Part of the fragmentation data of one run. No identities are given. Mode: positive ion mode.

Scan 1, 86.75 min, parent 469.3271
{"peaks": [
  {"mz": 171.053, "intensity": 8},
  {"mz": 287.076, "intensity": 6},
  {"mz": 329.215, "intensity": 100},
  {"mz": 330.153, "intensity": 6},
  {"mz": 371.304, "intensity": 5},
  {"mz": 409.370, "intensity": 18},
  {"mz": 410.368, "intensity": 14},
  {"mz": 411.457, "intensity": 10},
  {"mz": 430.884, "intensity": 9},
  {"mz": 433.487, "intensity": 5},
  {"mz": 439.807, "intensity": 6},
  {"mz": 451.434, "intensity": 44},
  {"mz": 452.472, "intensity": 48},
  {"mz": 460.964, "intensity": 5}
]}

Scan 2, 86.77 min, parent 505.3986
{"peaks": [
  {"mz": 295.318, "intensity": 8},
  {"mz": 319.378, "intensity": 6},
  {"mz": 387.449, "intensity": 8},
  {"mz": 391.359, "intensity": 9},
  {"mz": 418.289, "intensity": 7},
  {"mz": 445.405, "intensity": 36},
  {"mz": 446.239, "intensity": 15},
  {"mz": 447.381, "intensity": 34},
  {"mz": 477.396, "intensity": 13},
  {"mz": 487.472, "intensity": 100},
  {"mz": 488.429, "intensity": 24},
  {"mz": 489.348, "intensity": 7},
  {"mz": 497.102, "intensity": 22},
  {"mz": 497.722, "intensity": 16}
]}

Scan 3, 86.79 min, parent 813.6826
{"peaks": [
  {"mz": 184.032, "intensity": 100},
  {"mz": 185.040, "intensity": 5},
  {"mz": 528.202, "intensity": 3},
  {"mz": 529.316, "intensity": 4},
  {"mz": 571.706, "intensity": 3},
  {"mz": 673.782, "intensity": 14},
  {"mz": 728.709, "intensity": 4},
  {"mz": 753.768, "intensity": 10},
  {"mz": 754.725, "intensity": 15},
  {"mz": 755.694, "intensity": 10},
  {"mz": 770.484, "intensity": 2},
  {"mz": 771.636, "intensity": 17},
  {"mz": 777.861, "intensity": 2},
  {"mz": 795.851, "intensity": 32}
]}

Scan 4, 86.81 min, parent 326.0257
{"peaks": [
  {"mz": 123.017, "intensity": 20},
  {"mz": 191.219, "intensity": 16},
  {"mz": 238.184, "intensity": 16},
  {"mz": 252.263, "intensity": 17},
  {"mz": 266.101, "intensity": 100},
  {"mz": 267.128, "intensity": 80},
  {"mz": 268.088, "intensity": 19},
  {"mz": 281.265, "intensity": 26},
  {"mz": 289.345, "intensity": 29},
  {"mz": 290.276, "intensity": 16},
  {"mz": 291.302, "intensity": 30},
  {"mz": 307.361, "intensity": 70},
  {"mz": 308.273, "intensity": 72},
  {"mz": 309.194, "intensity": 19}
]}

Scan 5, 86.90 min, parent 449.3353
{"peaks": [
  {"mz": 85.103, "intensity": 32},
  {"mz": 141.107, "intensity": 40},
  {"mz": 142.155, "intensity": 35},
  {"mz": 290.251, "intensity": 41},
  {"mz": 291.232, "intensity": 53},
  {"mz": 308.323, "intensity": 21},
  {"mz": 309.309, "intensity": 36},
  {"mz": 389.243, "intensity": 52},
  {"mz": 391.249, "intensity": 38},
  {"mz": 405.375, "intensity": 19},
  {"mz": 419.760, "intensity": 18},
  {"mz": 431.447, "intensity": 100},
  {"mz": 432.382, "intensity": 23},
  {"mz": 440.764, "intensity": 19}
]}

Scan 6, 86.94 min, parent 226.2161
{"peaks": [
  {"mz": 123.014, "intensity": 14},
  {"mz": 138.020, "intensity": 25},
  {"mz": 153.170, "intensity": 18},
  {"mz": 155.201, "intensity": 25},
  {"mz": 166.194, "intensity": 100},
  {"mz": 167.151, "intensity": 10},
  {"mz": 181.111, "intensity": 24},
  {"mz": 182.063, "intensity": 19},
  {"mz": 183.089, "intensity": 16},
  {"mz": 184.063, "intensity": 12},
  {"mz": 185.185, "intensity": 14},
  {"mz": 186.005, "intensity": 19},
  {"mz": 208.174, "intensity": 94},
  {"mz": 209.161, "intensity": 30}
]}

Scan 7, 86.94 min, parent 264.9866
{"peaks": [
  {"mz": 221.992, "intensity": 7},
  {"mz": 222.977, "intensity": 100},
  {"mz": 223.978, "intensity": 73},
  {"mz": 224.979, "intensity": 29},
  {"mz": 264.987, "intensity": 41}
]}

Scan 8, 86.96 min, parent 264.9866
{"peaks": [
  {"mz": 109.104, "intensity": 10},
  {"mz": 133.070, "intensity": 13},
  {"mz": 134.175, "intensity": 8},
  {"mz": 135.060, "intensity": 5},
  {"mz": 151.156, "intensity": 6},
  {"mz": 177.001, "intensity": 5},
  {"mz": 201.248, "intensity": 10},
  {"mz": 205.196, "intensity": 18},
  {"mz": 207.087, "intensity": 6},
  {"mz": 222.218, "intensity": 6},
  {"mz": 223.167, "intensity": 6},
  {"mz": 224.142, "intensity": 7},
  {"mz": 247.187, "intensity": 100},
  {"mz": 248.209, "intensity": 12}
]}

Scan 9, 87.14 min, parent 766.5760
{"peaks": [
  {"mz": 184.008, "intensity": 58},
  {"mz": 467.548, "intensity": 4},
  {"mz": 480.507, "intensity": 4},
  {"mz": 493.667, "intensity": 4},
  {"mz": 495.517, "intensity": 8},
  {"mz": 521.609, "intensity": 3},
  {"mz": 526.524, "intensity": 5},
  {"mz": 577.736, "intensity": 3},
  {"mz": 625.692, "intensity": 94},
  {"mz": 706.646, "intensity": 4},
  {"mz": 707.633, "intensity": 100},
  {"mz": 708.674, "intensity": 10},
  {"mz": 723.793, "intensity": 14},
  {"mz": 749.791, "intensity": 11}
]}

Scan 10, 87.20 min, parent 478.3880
{"peaks": [
  {"mz": 311.239, "intensity": 13},
  {"mz": 337.294, "intensity": 29},
  {"mz": 347.212, "intensity": 11},
  {"mz": 349.313, "intensity": 12},
  {"mz": 397.282, "intensity": 16},
  {"mz": 414.333, "intensity": 16},
  {"mz": 417.479, "intensity": 19},
  {"mz": 418.315, "intensity": 30},
  {"mz": 419.246, "intensity": 44},
  {"mz": 420.412, "intensity": 39},
  {"mz": 434.289, "intensity": 19},
  {"mz": 436.351, "intensity": 18},
  {"mz": 460.426, "intensity": 100},
  {"mz": 461.374, "intensity": 84}
]}

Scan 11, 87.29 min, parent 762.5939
{"peaks": [
  {"mz": 183.979, "intensity": 100},
  {"mz": 184.991, "intensity": 17},
  {"mz": 186.051, "intensity": 6},
  {"mz": 480.321, "intensity": 2},
  {"mz": 621.700, "intensity": 16},
  {"mz": 663.590, "intensity": 3},
  {"mz": 677.435, "intensity": 3},
  {"mz": 702.542, "intensity": 4},
  {"mz": 704.639, "intensity": 3},
  {"mz": 719.621, "intensity": 13},
  {"mz": 720.692, "intensity": 5},
  {"mz": 726.771, "intensity": 2},
  {"mz": 744.662, "intensity": 11},
  {"mz": 745.720, "intensity": 12}
]}

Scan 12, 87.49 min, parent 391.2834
{"peaks": [
  {"mz": 71.025, "intensity": 12},
  {"mz": 113.027, "intensity": 25},
  {"mz": 148.942, "intensity": 100},
  {"mz": 166.946, "intensity": 22},
  {"mz": 261.159, "intensity": 12},
  {"mz": 279.104, "intensity": 93},
  {"mz": 373.188, "intensity": 4}
]}

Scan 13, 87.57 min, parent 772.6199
{"peaks": [
  {"mz": 184.035, "intensity": 100},
  {"mz": 386.444, "intensity": 3},
  {"mz": 504.552, "intensity": 13},
  {"mz": 508.577, "intensity": 4},
  {"mz": 629.997, "intensity": 5},
  {"mz": 631.665, "intensity": 40},
  {"mz": 649.739, "intensity": 5},
  {"mz": 712.845, "intensity": 8},
  {"mz": 713.749, "intensity": 9},
  {"mz": 729.657, "intensity": 43},
  {"mz": 730.535, "intensity": 6},
  {"mz": 754.263, "intensity": 13},
  {"mz": 755.073, "intensity": 7},
  {"mz": 755.770, "intensity": 16}
]}

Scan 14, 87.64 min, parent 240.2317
{"peaks": [
  {"mz": 86.080, "intensity": 28},
  {"mz": 144.028, "intensity": 7},
  {"mz": 148.142, "intensity": 6},
  {"mz": 155.988, "intensity": 6},
  {"mz": 158.101, "intensity": 8},
  {"mz": 179.075, "intensity": 7},
  {"mz": 180.113, "intensity": 36},
  {"mz": 181.122, "intensity": 100},
  {"mz": 182.022, "intensity": 87},
  {"mz": 194.151, "intensity": 19},
  {"mz": 195.988, "intensity": 6},
  {"mz": 197.023, "intensity": 9},
  {"mz": 197.999, "intensity": 15},
  {"mz": 222.143, "intensity": 54}
]}

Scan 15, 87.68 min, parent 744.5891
{"peaks": [
  {"mz": 184.006, "intensity": 65},
  {"mz": 504.462, "intensity": 4},
  {"mz": 603.632, "intensity": 100},
  {"mz": 659.408, "intensity": 2},
  {"mz": 684.391, "intensity": 2},
  {"mz": 726.788, "intensity": 5},
  {"mz": 727.649, "intensity": 5}
]}

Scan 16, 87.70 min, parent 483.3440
{"peaks": [
  {"mz": 227.129, "intensity": 10},
  {"mz": 253.129, "intensity": 10},
  {"mz": 301.267, "intensity": 9},
  {"mz": 329.162, "intensity": 24},
  {"mz": 343.244, "intensity": 16},
  {"mz": 398.052, "intensity": 9},
  {"mz": 423.352, "intensity": 50},
  {"mz": 424.199, "intensity": 14},
  {"mz": 425.326, "intensity": 25},
  {"mz": 447.687, "intensity": 14},
  {"mz": 464.735, "intensity": 13},
  {"mz": 465.440, "intensity": 100},
  {"mz": 466.461, "intensity": 63},
  {"mz": 475.110, "intensity": 17}
]}

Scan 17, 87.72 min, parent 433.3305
{"peaks": [
  {"mz": 85.102, "intensity": 39},
  {"mz": 99.136, "intensity": 22},
  {"mz": 127.043, "intensity": 62},
  {"mz": 141.113, "intensity": 88},
  {"mz": 149.033, "intensity": 23},
  {"mz": 275.281, "intensity": 100},
  {"mz": 289.228, "intensity": 78},
  {"mz": 293.198, "intensity": 36},
  {"mz": 307.284, "intensity": 16},
  {"mz": 320.992, "intensity": 50},
  {"mz": 323.029, "intensity": 27},
  {"mz": 375.357, "intensity": 44},
  {"mz": 415.450, "intensity": 97},
  {"mz": 416.314, "intensity": 32}
]}

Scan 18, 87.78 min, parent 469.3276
{"peaks": [
  {"mz": 170.968, "intensity": 3},
  {"mz": 315.325, "intensity": 3},
  {"mz": 329.205, "intensity": 100},
  {"mz": 330.126, "intensity": 6},
  {"mz": 387.358, "intensity": 6},
  {"mz": 395.338, "intensity": 4},
  {"mz": 409.342, "intensity": 21},
  {"mz": 411.412, "intensity": 8},
  {"mz": 427.165, "intensity": 3},
  {"mz": 433.522, "intensity": 4},
  {"mz": 450.539, "intensity": 7},
  {"mz": 451.536, "intensity": 34},
  {"mz": 452.475, "intensity": 31},
  {"mz": 460.686, "intensity": 5}
]}

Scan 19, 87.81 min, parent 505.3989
{"peaks": [
  {"mz": 207.056, "intensity": 7},
  {"mz": 357.329, "intensity": 8},
  {"mz": 359.369, "intensity": 7},
  {"mz": 420.515, "intensity": 8},
  {"mz": 429.527, "intensity": 7},
  {"mz": 431.364, "intensity": 10},
  {"mz": 443.882, "intensity": 9},
  {"mz": 445.349, "intensity": 34},
  {"mz": 447.367, "intensity": 33},
  {"mz": 459.465, "intensity": 16},
  {"mz": 461.444, "intensity": 10},
  {"mz": 487.461, "intensity": 100},
  {"mz": 488.520, "intensity": 16},
  {"mz": 496.901, "intensity": 32}
]}

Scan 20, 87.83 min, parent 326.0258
{"peaks": [
  {"mz": 180.988, "intensity": 14},
  {"mz": 182.052, "intensity": 7},
  {"mz": 226.115, "intensity": 11},
  {"mz": 238.259, "intensity": 13},
  {"mz": 239.037, "intensity": 9},
  {"mz": 251.111, "intensity": 19},
  {"mz": 266.013, "intensity": 82},
  {"mz": 267.035, "intensity": 40},
  {"mz": 268.151, "intensity": 18},
  {"mz": 281.238, "intensity": 11},
  {"mz": 284.116, "intensity": 8},
  {"mz": 307.355, "intensity": 44},
  {"mz": 308.287, "intensity": 100},
  {"mz": 318.366, "intensity": 9}
]}

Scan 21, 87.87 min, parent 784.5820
{"peaks": [
  {"mz": 184.019, "intensity": 100},
  {"mz": 525.601, "intensity": 2},
  {"mz": 600.496, "intensity": 5},
  {"mz": 601.641, "intensity": 18},
  {"mz": 643.707, "intensity": 3},
  {"mz": 724.728, "intensity": 14},
  {"mz": 725.628, "intensity": 97},
  {"mz": 726.718, "intensity": 5},
  {"mz": 766.893, "intensity": 5},
  {"mz": 767.676, "intensity": 7}
]}

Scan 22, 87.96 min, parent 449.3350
{"peaks": [
  {"mz": 85.096, "intensity": 20},
  {"mz": 99.118, "intensity": 13},
  {"mz": 141.009, "intensity": 29},
  {"mz": 142.098, "intensity": 32},
  {"mz": 290.172, "intensity": 42},
  {"mz": 291.225, "intensity": 58},
  {"mz": 295.193, "intensity": 18},
  {"mz": 308.280, "intensity": 12},
  {"mz": 309.222, "intensity": 17},
  {"mz": 389.183, "intensity": 24},
  {"mz": 391.332, "intensity": 19},
  {"mz": 413.392, "intensity": 11},
  {"mz": 431.386, "intensity": 100},
  {"mz": 432.291, "intensity": 27}
]}

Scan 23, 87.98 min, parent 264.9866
{"peaks": [
  {"mz": 207.002, "intensity": 2},
  {"mz": 221.992, "intensity": 7},
  {"mz": 222.977, "intensity": 100},
  {"mz": 223.978, "intensity": 74},
  {"mz": 224.979, "intensity": 28},
  {"mz": 264.986, "intensity": 40}
]}

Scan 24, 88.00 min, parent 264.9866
{"peaks": [
  {"mz": 123.111, "intensity": 7},
  {"mz": 132.158, "intensity": 14},
  {"mz": 136.075, "intensity": 7},
  {"mz": 149.138, "intensity": 18},
  {"mz": 150.923, "intensity": 17},
  {"mz": 181.056, "intensity": 9},
  {"mz": 191.132, "intensity": 9},
  {"mz": 204.954, "intensity": 14},
  {"mz": 207.099, "intensity": 12},
  {"mz": 219.266, "intensity": 12},
  {"mz": 221.135, "intensity": 6},
  {"mz": 237.260, "intensity": 9},
  {"mz": 247.243, "intensity": 100},
  {"mz": 248.190, "intensity": 11}
]}

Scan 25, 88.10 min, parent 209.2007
{"peaks": [
  {"mz": 98.101, "intensity": 21},
  {"mz": 102.947, "intensity": 5},
  {"mz": 108.100, "intensity": 6},
  {"mz": 113.128, "intensity": 2},
  {"mz": 135.120, "intensity": 8},
  {"mz": 139.115, "intensity": 7},
  {"mz": 152.148, "intensity": 4},
  {"mz": 153.105, "intensity": 13},
  {"mz": 167.193, "intensity": 34},
  {"mz": 168.055, "intensity": 3},
  {"mz": 173.206, "intensity": 9},
  {"mz": 182.138, "intensity": 18},
  {"mz": 191.110, "intensity": 100},
  {"mz": 192.020, "intensity": 21}
]}

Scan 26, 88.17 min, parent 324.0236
{"peaks": [
  {"mz": 170.201, "intensity": 15},
  {"mz": 179.095, "intensity": 23},
  {"mz": 180.126, "intensity": 24},
  {"mz": 212.121, "intensity": 27},
  {"mz": 235.274, "intensity": 26},
  {"mz": 263.238, "intensity": 29},
  {"mz": 264.167, "intensity": 93},
  {"mz": 265.129, "intensity": 22},
  {"mz": 266.115, "intensity": 26},
  {"mz": 267.290, "intensity": 13},
  {"mz": 281.339, "intensity": 22},
  {"mz": 282.215, "intensity": 47},
  {"mz": 305.293, "intensity": 38},
  {"mz": 306.300, "intensity": 100}
]}

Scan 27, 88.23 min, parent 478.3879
{"peaks": [
  {"mz": 348.378, "intensity": 10},
  {"mz": 378.380, "intensity": 12},
  {"mz": 393.044, "intensity": 14},
  {"mz": 418.146, "intensity": 35},
  {"mz": 419.359, "intensity": 22},
  {"mz": 420.284, "intensity": 28},
  {"mz": 422.372, "intensity": 13},
  {"mz": 433.331, "intensity": 13},
  {"mz": 436.316, "intensity": 14},
  {"mz": 437.352, "intensity": 20},
  {"mz": 459.505, "intensity": 12},
  {"mz": 460.501, "intensity": 100},
  {"mz": 461.471, "intensity": 58},
  {"mz": 469.858, "intensity": 10}
]}

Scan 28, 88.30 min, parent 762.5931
{"peaks": [
  {"mz": 184.028, "intensity": 100},
  {"mz": 184.968, "intensity": 18},
  {"mz": 185.973, "intensity": 6},
  {"mz": 524.485, "intensity": 2},
  {"mz": 621.683, "intensity": 11},
  {"mz": 622.677, "intensity": 4},
  {"mz": 638.667, "intensity": 4},
  {"mz": 663.574, "intensity": 4},
  {"mz": 703.787, "intensity": 3},
  {"mz": 718.607, "intensity": 2},
  {"mz": 719.747, "intensity": 9},
  {"mz": 745.004, "intensity": 12},
  {"mz": 745.946, "intensity": 8}
]}

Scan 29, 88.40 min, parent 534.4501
{"peaks": [
  {"mz": 407.367, "intensity": 9},
  {"mz": 444.500, "intensity": 13},
  {"mz": 447.369, "intensity": 10},
  {"mz": 449.241, "intensity": 17},
  {"mz": 460.488, "intensity": 11},
  {"mz": 475.162, "intensity": 54},
  {"mz": 476.376, "intensity": 44},
  {"mz": 477.491, "intensity": 13},
  {"mz": 490.770, "intensity": 15},
  {"mz": 492.227, "intensity": 9},
  {"mz": 502.668, "intensity": 11},
  {"mz": 516.361, "intensity": 100},
  {"mz": 517.464, "intensity": 65},
  {"mz": 525.349, "intensity": 33}
]}

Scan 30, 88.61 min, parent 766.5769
{"peaks": [
  {"mz": 184.004, "intensity": 53},
  {"mz": 493.570, "intensity": 5},
  {"mz": 495.595, "intensity": 6},
  {"mz": 523.626, "intensity": 3},
  {"mz": 526.422, "intensity": 5},
  {"mz": 561.652, "intensity": 4},
  {"mz": 583.563, "intensity": 3},
  {"mz": 625.611, "intensity": 92},
  {"mz": 707.554, "intensity": 100},
  {"mz": 708.753, "intensity": 4},
  {"mz": 723.619, "intensity": 13},
  {"mz": 724.695, "intensity": 2},
  {"mz": 748.736, "intensity": 5},
  {"mz": 749.650, "intensity": 9}
]}

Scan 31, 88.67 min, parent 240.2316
{"peaks": [
  {"mz": 100.097, "intensity": 32},
  {"mz": 150.078, "intensity": 8},
  {"mz": 152.098, "intensity": 8},
  {"mz": 166.024, "intensity": 8},
  {"mz": 180.120, "intensity": 34},
  {"mz": 181.093, "intensity": 100},
  {"mz": 182.064, "intensity": 55},
  {"mz": 194.222, "intensity": 16},
  {"mz": 196.249, "intensity": 9},
  {"mz": 198.115, "intensity": 7},
  {"mz": 205.224, "intensity": 6},
  {"mz": 206.993, "intensity": 5},
  {"mz": 222.244, "intensity": 49},
  {"mz": 223.179, "intensity": 50}
]}

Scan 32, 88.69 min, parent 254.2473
{"peaks": [
  {"mz": 100.129, "intensity": 65},
  {"mz": 122.016, "intensity": 22},
  {"mz": 152.141, "intensity": 21},
  {"mz": 161.076, "intensity": 25},
  {"mz": 180.171, "intensity": 24},
  {"mz": 181.078, "intensity": 23},
  {"mz": 198.158, "intensity": 35},
  {"mz": 208.122, "intensity": 48},
  {"mz": 212.082, "intensity": 19},
  {"mz": 218.235, "intensity": 21},
  {"mz": 219.232, "intensity": 37},
  {"mz": 226.186, "intensity": 33},
  {"mz": 236.188, "intensity": 100},
  {"mz": 237.145, "intensity": 86}
]}

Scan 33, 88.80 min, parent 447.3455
{"peaks": [
  {"mz": 83.035, "intensity": 2},
  {"mz": 85.089, "intensity": 27},
  {"mz": 99.043, "intensity": 20},
  {"mz": 141.055, "intensity": 86},
  {"mz": 148.953, "intensity": 9},
  {"mz": 289.111, "intensity": 100},
  {"mz": 307.193, "intensity": 38},
  {"mz": 429.504, "intensity": 4},
  {"mz": 431.171, "intensity": 3}
]}

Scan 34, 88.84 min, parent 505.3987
{"peaks": [
  {"mz": 123.119, "intensity": 9},
  {"mz": 420.120, "intensity": 17},
  {"mz": 421.309, "intensity": 8},
  {"mz": 427.449, "intensity": 12},
  {"mz": 441.847, "intensity": 15},
  {"mz": 445.230, "intensity": 28},
  {"mz": 446.415, "intensity": 13},
  {"mz": 447.359, "intensity": 14},
  {"mz": 462.853, "intensity": 8},
  {"mz": 469.542, "intensity": 32},
  {"mz": 487.417, "intensity": 100},
  {"mz": 488.365, "intensity": 23},
  {"mz": 489.392, "intensity": 11},
  {"mz": 497.056, "intensity": 44}
]}

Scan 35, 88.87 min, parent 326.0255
{"peaks": [
  {"mz": 124.071, "intensity": 9},
  {"mz": 154.116, "intensity": 12},
  {"mz": 181.168, "intensity": 19},
  {"mz": 185.150, "intensity": 8},
  {"mz": 225.245, "intensity": 10},
  {"mz": 230.221, "intensity": 12},
  {"mz": 265.061, "intensity": 17},
  {"mz": 266.112, "intensity": 61},
  {"mz": 267.102, "intensity": 39},
  {"mz": 268.195, "intensity": 14},
  {"mz": 284.300, "intensity": 16},
  {"mz": 291.183, "intensity": 19},
  {"mz": 308.302, "intensity": 100},
  {"mz": 309.292, "intensity": 20}
]}

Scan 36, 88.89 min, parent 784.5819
{"peaks": [
  {"mz": 183.989, "intensity": 100},
  {"mz": 185.129, "intensity": 3},
  {"mz": 600.667, "intensity": 5},
  {"mz": 601.589, "intensity": 17},
  {"mz": 724.600, "intensity": 14},
  {"mz": 725.567, "intensity": 77},
  {"mz": 726.613, "intensity": 7},
  {"mz": 766.623, "intensity": 6},
  {"mz": 767.547, "intensity": 4}
]}

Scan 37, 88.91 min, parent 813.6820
{"peaks": [
  {"mz": 184.015, "intensity": 100},
  {"mz": 464.464, "intensity": 3},
  {"mz": 528.487, "intensity": 4},
  {"mz": 529.383, "intensity": 3},
  {"mz": 571.658, "intensity": 4},
  {"mz": 673.717, "intensity": 12},
  {"mz": 691.513, "intensity": 2},
  {"mz": 728.579, "intensity": 3},
  {"mz": 754.011, "intensity": 9},
  {"mz": 754.716, "intensity": 13},
  {"mz": 755.717, "intensity": 10},
  {"mz": 771.547, "intensity": 12},
  {"mz": 778.216, "intensity": 3},
  {"mz": 795.743, "intensity": 32}
]}

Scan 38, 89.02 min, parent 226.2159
{"peaks": [
  {"mz": 94.078, "intensity": 23},
  {"mz": 100.120, "intensity": 22},
  {"mz": 138.103, "intensity": 7},
  {"mz": 138.983, "intensity": 8},
  {"mz": 141.118, "intensity": 24},
  {"mz": 144.931, "intensity": 9},
  {"mz": 166.048, "intensity": 57},
  {"mz": 167.171, "intensity": 79},
  {"mz": 179.818, "intensity": 21},
  {"mz": 181.081, "intensity": 18},
  {"mz": 184.054, "intensity": 42},
  {"mz": 198.120, "intensity": 6},
  {"mz": 208.261, "intensity": 100},
  {"mz": 209.236, "intensity": 46}
]}

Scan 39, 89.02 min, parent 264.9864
{"peaks": [
  {"mz": 221.992, "intensity": 7},
  {"mz": 222.977, "intensity": 100},
  {"mz": 223.978, "intensity": 72},
  {"mz": 224.979, "intensity": 28},
  {"mz": 264.987, "intensity": 40}
]}

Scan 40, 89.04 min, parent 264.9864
{"peaks": [
  {"mz": 95.028, "intensity": 5},
  {"mz": 121.048, "intensity": 10},
  {"mz": 132.106, "intensity": 35},
  {"mz": 133.115, "intensity": 13},
  {"mz": 149.148, "intensity": 7},
  {"mz": 151.025, "intensity": 6},
  {"mz": 166.131, "intensity": 5},
  {"mz": 189.187, "intensity": 8},
  {"mz": 206.052, "intensity": 5},
  {"mz": 209.093, "intensity": 7},
  {"mz": 218.945, "intensity": 10},
  {"mz": 221.256, "intensity": 8},
  {"mz": 223.091, "intensity": 12},
  {"mz": 247.194, "intensity": 100}
]}

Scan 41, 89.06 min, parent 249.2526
{"peaks": [
  {"mz": 118.046, "intensity": 29},
  {"mz": 132.089, "intensity": 100},
  {"mz": 176.150, "intensity": 5},
  {"mz": 203.964, "intensity": 2},
  {"mz": 231.216, "intensity": 13}
]}

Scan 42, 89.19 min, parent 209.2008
{"peaks": [
  {"mz": 109.037, "intensity": 6},
  {"mz": 123.104, "intensity": 4},
  {"mz": 135.053, "intensity": 6},
  {"mz": 138.972, "intensity": 8},
  {"mz": 147.183, "intensity": 3},
  {"mz": 148.962, "intensity": 17},
  {"mz": 151.169, "intensity": 7},
  {"mz": 152.043, "intensity": 8},
  {"mz": 153.104, "intensity": 9},
  {"mz": 163.136, "intensity": 7},
  {"mz": 167.046, "intensity": 21},
  {"mz": 167.959, "intensity": 8},
  {"mz": 182.176, "intensity": 9},
  {"mz": 191.112, "intensity": 100}
]}

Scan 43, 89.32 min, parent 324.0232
{"peaks": [
  {"mz": 135.160, "intensity": 8},
  {"mz": 154.139, "intensity": 7},
  {"mz": 179.053, "intensity": 7},
  {"mz": 226.242, "intensity": 11},
  {"mz": 235.284, "intensity": 8},
  {"mz": 262.282, "intensity": 16},
  {"mz": 264.146, "intensity": 63},
  {"mz": 265.158, "intensity": 26},
  {"mz": 266.178, "intensity": 14},
  {"mz": 280.187, "intensity": 7},
  {"mz": 289.197, "intensity": 7},
  {"mz": 305.312, "intensity": 45},
  {"mz": 306.352, "intensity": 100},
  {"mz": 307.224, "intensity": 28}
]}

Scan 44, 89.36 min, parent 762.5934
{"peaks": [
  {"mz": 183.999, "intensity": 100},
  {"mz": 184.985, "intensity": 12},
  {"mz": 186.086, "intensity": 12},
  {"mz": 378.343, "intensity": 6},
  {"mz": 506.460, "intensity": 4},
  {"mz": 621.657, "intensity": 17},
  {"mz": 638.780, "intensity": 3},
  {"mz": 677.476, "intensity": 4},
  {"mz": 702.630, "intensity": 4},
  {"mz": 703.607, "intensity": 6},
  {"mz": 704.868, "intensity": 4},
  {"mz": 719.618, "intensity": 18},
  {"mz": 744.728, "intensity": 21},
  {"mz": 745.774, "intensity": 15}
]}

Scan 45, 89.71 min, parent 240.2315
{"peaks": [
  {"mz": 86.087, "intensity": 36},
  {"mz": 138.093, "intensity": 13},
  {"mz": 140.137, "intensity": 15},
  {"mz": 152.137, "intensity": 13},
  {"mz": 172.924, "intensity": 9},
  {"mz": 180.070, "intensity": 27},
  {"mz": 181.040, "intensity": 100},
  {"mz": 181.993, "intensity": 89},
  {"mz": 195.147, "intensity": 12},
  {"mz": 196.218, "intensity": 14},
  {"mz": 198.098, "intensity": 24},
  {"mz": 204.109, "intensity": 10},
  {"mz": 222.230, "intensity": 77},
  {"mz": 223.199, "intensity": 35}
]}

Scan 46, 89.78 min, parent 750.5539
{"peaks": [
  {"mz": 183.999, "intensity": 4},
  {"mz": 361.347, "intensity": 28},
  {"mz": 364.286, "intensity": 26},
  {"mz": 365.427, "intensity": 5},
  {"mz": 387.449, "intensity": 7},
  {"mz": 390.410, "intensity": 100},
  {"mz": 392.420, "intensity": 14},
  {"mz": 479.548, "intensity": 5},
  {"mz": 609.695, "intensity": 13},
  {"mz": 626.707, "intensity": 54},
  {"mz": 691.538, "intensity": 4},
  {"mz": 707.627, "intensity": 15},
  {"mz": 732.764, "intensity": 24},
  {"mz": 733.723, "intensity": 7}
]}

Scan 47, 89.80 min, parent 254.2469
{"peaks": [
  {"mz": 100.114, "intensity": 34},
  {"mz": 123.131, "intensity": 15},
  {"mz": 135.164, "intensity": 8},
  {"mz": 194.173, "intensity": 44},
  {"mz": 195.191, "intensity": 16},
  {"mz": 196.238, "intensity": 13},
  {"mz": 198.135, "intensity": 9},
  {"mz": 208.101, "intensity": 9},
  {"mz": 209.124, "intensity": 15},
  {"mz": 210.182, "intensity": 9},
  {"mz": 212.036, "intensity": 19},
  {"mz": 219.264, "intensity": 9},
  {"mz": 236.244, "intensity": 100},
  {"mz": 237.240, "intensity": 21}
]}

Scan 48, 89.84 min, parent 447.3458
{"peaks": [
  {"mz": 83.117, "intensity": 2},
  {"mz": 85.046, "intensity": 26},
  {"mz": 99.059, "intensity": 21},
  {"mz": 141.034, "intensity": 79},
  {"mz": 148.990, "intensity": 9},
  {"mz": 289.093, "intensity": 100},
  {"mz": 307.272, "intensity": 40},
  {"mz": 429.508, "intensity": 4},
  {"mz": 431.264, "intensity": 3}
]}

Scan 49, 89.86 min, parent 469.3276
{"peaks": [
  {"mz": 213.124, "intensity": 7},
  {"mz": 315.331, "intensity": 5},
  {"mz": 329.237, "intensity": 100},
  {"mz": 330.276, "intensity": 5},
  {"mz": 384.190, "intensity": 6},
  {"mz": 408.446, "intensity": 6},
  {"mz": 409.319, "intensity": 25},
  {"mz": 410.383, "intensity": 8},
  {"mz": 411.354, "intensity": 7},
  {"mz": 427.204, "intensity": 5},
  {"mz": 440.012, "intensity": 4},
  {"mz": 450.653, "intensity": 10},
  {"mz": 451.484, "intensity": 46},
  {"mz": 452.450, "intensity": 47}
]}

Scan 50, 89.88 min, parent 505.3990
{"peaks": [
  {"mz": 399.410, "intensity": 13},
  {"mz": 423.284, "intensity": 15},
  {"mz": 431.371, "intensity": 12},
  {"mz": 434.089, "intensity": 8},
  {"mz": 445.238, "intensity": 23},
  {"mz": 446.429, "intensity": 11},
  {"mz": 447.392, "intensity": 17},
  {"mz": 449.507, "intensity": 9},
  {"mz": 461.396, "intensity": 9},
  {"mz": 463.891, "intensity": 12},
  {"mz": 487.520, "intensity": 100},
  {"mz": 488.492, "intensity": 18},
  {"mz": 496.355, "intensity": 13},
  {"mz": 497.340, "intensity": 19}
]}

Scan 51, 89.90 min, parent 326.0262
{"peaks": [
  {"mz": 124.105, "intensity": 11},
  {"mz": 181.039, "intensity": 14},
  {"mz": 207.207, "intensity": 9},
  {"mz": 224.195, "intensity": 10},
  {"mz": 265.125, "intensity": 14},
  {"mz": 266.035, "intensity": 93},
  {"mz": 267.126, "intensity": 40},
  {"mz": 268.195, "intensity": 24},
  {"mz": 269.262, "intensity": 9},
  {"mz": 280.163, "intensity": 17},
  {"mz": 284.008, "intensity": 15},
  {"mz": 307.363, "intensity": 42},
  {"mz": 308.356, "intensity": 100},
  {"mz": 309.268, "intensity": 24}
]}

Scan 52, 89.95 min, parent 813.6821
{"peaks": [
  {"mz": 183.979, "intensity": 100},
  {"mz": 184.823, "intensity": 4},
  {"mz": 529.388, "intensity": 3},
  {"mz": 673.799, "intensity": 13},
  {"mz": 691.790, "intensity": 3},
  {"mz": 728.733, "intensity": 2},
  {"mz": 753.734, "intensity": 6},
  {"mz": 754.681, "intensity": 18},
  {"mz": 755.758, "intensity": 15},
  {"mz": 756.723, "intensity": 3},
  {"mz": 770.444, "intensity": 2},
  {"mz": 771.726, "intensity": 15},
  {"mz": 795.824, "intensity": 35},
  {"mz": 796.647, "intensity": 3}
]}

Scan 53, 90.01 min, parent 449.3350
{"peaks": [
  {"mz": 85.095, "intensity": 22},
  {"mz": 99.083, "intensity": 17},
  {"mz": 141.153, "intensity": 39},
  {"mz": 142.117, "intensity": 30},
  {"mz": 289.121, "intensity": 22},
  {"mz": 290.325, "intensity": 54},
  {"mz": 291.313, "intensity": 52},
  {"mz": 308.319, "intensity": 22},
  {"mz": 309.310, "intensity": 48},
  {"mz": 365.246, "intensity": 18},
  {"mz": 389.415, "intensity": 22},
  {"mz": 390.842, "intensity": 36},
  {"mz": 391.468, "intensity": 32},
  {"mz": 431.530, "intensity": 100}
]}

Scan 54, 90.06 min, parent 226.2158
{"peaks": [
  {"mz": 72.089, "intensity": 11},
  {"mz": 100.133, "intensity": 26},
  {"mz": 107.059, "intensity": 9},
  {"mz": 115.129, "intensity": 14},
  {"mz": 155.977, "intensity": 8},
  {"mz": 163.103, "intensity": 12},
  {"mz": 166.114, "intensity": 75},
  {"mz": 167.210, "intensity": 14},
  {"mz": 180.189, "intensity": 8},
  {"mz": 181.061, "intensity": 13},
  {"mz": 184.215, "intensity": 20},
  {"mz": 185.180, "intensity": 18},
  {"mz": 208.137, "intensity": 100},
  {"mz": 209.197, "intensity": 21}
]}

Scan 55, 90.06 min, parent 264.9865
{"peaks": [
  {"mz": 221.992, "intensity": 6},
  {"mz": 222.977, "intensity": 100},
  {"mz": 223.978, "intensity": 72},
  {"mz": 224.979, "intensity": 29},
  {"mz": 247.972, "intensity": 2},
  {"mz": 264.987, "intensity": 39}
]}

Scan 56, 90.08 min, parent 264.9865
{"peaks": [
  {"mz": 132.047, "intensity": 18},
  {"mz": 133.162, "intensity": 11},
  {"mz": 133.976, "intensity": 11},
  {"mz": 135.098, "intensity": 15},
  {"mz": 151.098, "intensity": 8},
  {"mz": 163.196, "intensity": 7},
  {"mz": 191.093, "intensity": 9},
  {"mz": 205.067, "intensity": 22},
  {"mz": 207.065, "intensity": 14},
  {"mz": 221.179, "intensity": 8},
  {"mz": 223.237, "intensity": 8},
  {"mz": 237.170, "intensity": 7},
  {"mz": 246.165, "intensity": 8},
  {"mz": 247.256, "intensity": 100}
]}

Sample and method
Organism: Papio anubis
Acquired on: LTQ Orbitrap Velos (Thermo Scientific)
Material: fetal cardiac tissue
Study: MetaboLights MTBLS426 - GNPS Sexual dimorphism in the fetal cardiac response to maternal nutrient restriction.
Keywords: Papio anubis
